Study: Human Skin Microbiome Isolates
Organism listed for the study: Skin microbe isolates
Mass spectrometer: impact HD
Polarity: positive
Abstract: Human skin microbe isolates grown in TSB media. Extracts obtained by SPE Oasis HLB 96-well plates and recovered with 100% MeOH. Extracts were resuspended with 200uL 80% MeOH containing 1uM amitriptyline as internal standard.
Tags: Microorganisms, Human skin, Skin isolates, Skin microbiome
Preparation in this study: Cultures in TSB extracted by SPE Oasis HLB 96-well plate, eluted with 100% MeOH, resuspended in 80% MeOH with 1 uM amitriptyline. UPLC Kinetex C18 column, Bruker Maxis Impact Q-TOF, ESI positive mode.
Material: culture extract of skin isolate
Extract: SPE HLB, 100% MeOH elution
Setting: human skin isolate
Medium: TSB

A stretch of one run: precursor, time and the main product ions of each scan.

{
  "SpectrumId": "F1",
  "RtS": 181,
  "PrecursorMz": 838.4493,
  "Mz": [230.0975,245.1127,337.2138,365.2100,366.2133,428.2088,594.3237,595.3263,609.3389,838.4484],
  "intensity": [32,14,61,70,14,18,100,34,27,77]
}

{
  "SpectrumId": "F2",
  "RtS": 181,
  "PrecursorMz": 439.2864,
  "Mz": [70.0294,86.0637,116.0424,183.1287,184.1318,211.1261,212.1291,229.1380,324.2180,326.1970],
  "intensity": [19,15,19,100,14,79,11,22,9,10]
}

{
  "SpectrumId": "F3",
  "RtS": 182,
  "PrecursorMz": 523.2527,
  "Mz": [70.0296,116.0422,120.0532,136.0500,217.1161,233.1122,245.1128,261.1092,263.1248,408.1850],
  "intensity": [23,33,54,87,100,81,61,77,46,22]
}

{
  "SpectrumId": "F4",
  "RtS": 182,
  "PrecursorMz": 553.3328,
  "Mz": [70.0296,126.0278,195.0936,200.1206,201.1053,228.1175,229.1383,230.1412,326.1971,327.2003],
  "intensity": [6,4,4,12,7,3,80,10,100,19]
}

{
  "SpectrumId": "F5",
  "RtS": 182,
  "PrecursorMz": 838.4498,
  "Mz": [230.0975,245.1130,252.1198,337.2141,365.2103,428.2085,594.3237,595.3251,609.3383,838.4492],
  "intensity": [35,21,17,74,78,51,100,35,26,71]
}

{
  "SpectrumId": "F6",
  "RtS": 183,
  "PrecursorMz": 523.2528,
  "Mz": [70.0297,116.0422,120.0529,136.0500,217.1161,233.1123,245.1130,261.1088,263.1245,408.1844],
  "intensity": [24,35,52,91,100,79,59,74,47,20]
}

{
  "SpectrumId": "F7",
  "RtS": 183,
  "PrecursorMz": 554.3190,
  "Mz": [70.0296,195.0935,200.1206,229.1383,230.1413,263.1252,326.1972,327.2003,360.1830,361.1868],
  "intensity": [10,8,12,90,12,69,100,20,71,8]
}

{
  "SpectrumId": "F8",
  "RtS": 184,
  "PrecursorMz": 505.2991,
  "Mz": [70.0296,86.0639,110.0418,116.0419,120.0530,136.0501,166.0389,183.1290,229.1381,230.1409],
  "intensity": [25,18,14,13,17,38,12,13,100,18]
}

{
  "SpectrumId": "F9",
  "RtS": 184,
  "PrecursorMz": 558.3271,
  "Mz": [70.0295,126.0281,171.1275,195.0934,199.1249,229.1381,263.1252,264.1284,360.1832,361.1865],
  "intensity": [9,6,8,5,5,4,100,20,94,25]
}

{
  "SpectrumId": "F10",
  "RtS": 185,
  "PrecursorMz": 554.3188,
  "Mz": [70.0296,126.0281,200.1209,229.1383,263.1252,264.1288,326.1972,327.2002,360.1833,361.1868],
  "intensity": [9,9,11,55,100,8,62,12,95,9]
}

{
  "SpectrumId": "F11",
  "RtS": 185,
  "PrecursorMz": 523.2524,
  "Mz": [70.0297,116.0422,120.0530,136.0498,217.1160,233.1124,245.1134,261.1091,263.1249,360.1835],
  "intensity": [32,42,59,92,100,71,53,77,48,16]
}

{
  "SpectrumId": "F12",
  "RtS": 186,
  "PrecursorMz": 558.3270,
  "Mz": [70.0296,126.0281,171.1275,195.0937,199.1254,229.1385,263.1250,264.1281,360.1831,361.1861],
  "intensity": [9,6,8,5,4,5,100,19,90,25]
}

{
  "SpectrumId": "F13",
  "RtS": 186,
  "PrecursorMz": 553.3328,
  "Mz": [70.0296,126.0281,195.0935,200.1204,229.1382,230.1414,263.1250,326.1971,327.2006,360.1831],
  "intensity": [8,6,6,19,87,12,43,100,20,36]
}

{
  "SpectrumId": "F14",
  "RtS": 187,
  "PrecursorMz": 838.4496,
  "Mz": [183.1284,230.0969,245.1128,252.1210,337.2143,365.2104,594.3237,595.3254,609.3384,838.4479],
  "intensity": [14,36,18,13,60,65,85,26,18,100]
}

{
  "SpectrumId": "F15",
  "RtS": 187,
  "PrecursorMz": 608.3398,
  "Mz": [70.0297,116.0422,183.1284,211.1260,229.1381,237.1136,265.1150,320.1499,326.1974,362.1736],
  "intensity": [23,33,100,88,43,44,27,51,69,20]
}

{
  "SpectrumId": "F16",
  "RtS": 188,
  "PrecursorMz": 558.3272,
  "Mz": [70.0295,126.0281,171.1272,195.0939,229.1385,263.1251,264.1279,327.2000,360.1830,361.1860],
  "intensity": [10,6,8,6,8,100,19,5,90,25]
}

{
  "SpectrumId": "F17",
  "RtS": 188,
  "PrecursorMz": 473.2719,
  "Mz": [70.0298,86.0637,120.0527,183.1286,217.1157,218.1185,229.1381,230.1413,245.1124,376.2152],
  "intensity": [16,3,10,6,34,6,100,14,8,4]
}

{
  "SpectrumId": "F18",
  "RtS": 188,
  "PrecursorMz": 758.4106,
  "Mz": [199.0887,217.1161,227.0859,245.1125,268.1518,344.1726,345.1755,588.3015,589.3048,758.4106],
  "intensity": [9,18,27,13,10,100,19,34,13,8]
}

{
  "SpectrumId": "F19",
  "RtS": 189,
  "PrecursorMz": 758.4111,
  "Mz": [199.0887,217.1163,227.0861,245.1124,268.1522,344.1725,345.1756,491.2465,588.3015,589.3043],
  "intensity": [11,20,31,13,9,100,19,8,28,11]
}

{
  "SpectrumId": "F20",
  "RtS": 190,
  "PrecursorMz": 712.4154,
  "Mz": [183.1031,217.1165,229.1385,245.1090,326.1967,439.2396,440.2423,599.3294,709.3205,712.4160],
  "intensity": [5,5,19,4,10,11,5,7,5,100]
}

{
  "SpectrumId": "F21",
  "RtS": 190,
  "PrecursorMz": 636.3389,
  "Mz": [70.0296,147.0521,183.1286,211.1264,233.1120,244.1135,245.1143,261.1084,337.2138,376.1786],
  "intensity": [24,31,45,24,100,98,32,63,36,29]
}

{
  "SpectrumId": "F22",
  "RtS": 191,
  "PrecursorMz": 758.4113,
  "Mz": [199.0883,217.1165,227.0862,229.1383,245.1121,344.1728,345.1754,588.3014,589.3047,758.4122],
  "intensity": [9,18,32,15,14,100,17,30,11,8]
}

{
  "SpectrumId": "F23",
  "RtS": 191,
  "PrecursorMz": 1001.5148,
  "Mz": [229.1375,230.0974,337.2139,365.2107,594.3240,595.3274,741.3976,772.4041,773.4077,1001.5137],
  "intensity": [6,11,15,23,40,13,7,15,6,100]
}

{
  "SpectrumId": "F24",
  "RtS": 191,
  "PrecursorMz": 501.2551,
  "Mz": [70.0294,116.0418,136.0494,155.0580,183.1282,213.0689,229.1383,230.0970,233.1119,337.2140],
  "intensity": [18,15,15,21,20,24,38,100,14,25]
}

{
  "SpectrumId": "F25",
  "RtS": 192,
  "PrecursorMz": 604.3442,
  "Mz": [164.0228,166.0388,183.1288,211.1260,229.1379,249.1188,277.1158,279.1323,326.1963,376.1901],
  "intensity": [32,100,70,72,30,30,34,68,38,23]
}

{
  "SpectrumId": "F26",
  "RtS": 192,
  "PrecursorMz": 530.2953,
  "Mz": [70.0296,120.0532,127.0599,155.0581,156.0612,183.1288,229.1382,230.1414,284.1266,302.1384],
  "intensity": [13,8,40,49,5,5,100,16,8,5]
}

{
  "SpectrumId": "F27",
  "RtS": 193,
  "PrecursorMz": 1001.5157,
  "Mz": [230.0978,261.1100,337.2151,365.2101,594.3245,595.3217,744.4096,772.4068,773.4100,1001.5156],
  "intensity": [14,8,20,27,41,15,8,17,8,100]
}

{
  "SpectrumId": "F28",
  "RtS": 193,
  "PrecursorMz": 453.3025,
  "Mz": [70.0293,154.1358,195.1295,211.1626,212.1666,215.1215,223.1270,239.1599,340.2133,341.2178],
  "intensity": [16,99,74,100,17,90,22,49,65,18]
}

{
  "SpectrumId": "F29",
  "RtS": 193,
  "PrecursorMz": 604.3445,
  "Mz": [164.0227,166.0388,183.1283,211.1266,229.1380,249.1198,251.1355,277.1165,279.1325,326.1965],
  "intensity": [30,100,83,80,51,45,29,36,74,39]
}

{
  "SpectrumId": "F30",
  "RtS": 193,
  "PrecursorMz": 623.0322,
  "Mz": [217.1160,229.1381,383.2216,393.9639,455.9830,475.9897,477.9853,540.0042,558.0156,623.0316],
  "intensity": [21,30,20,22,21,20,37,100,33,96]
}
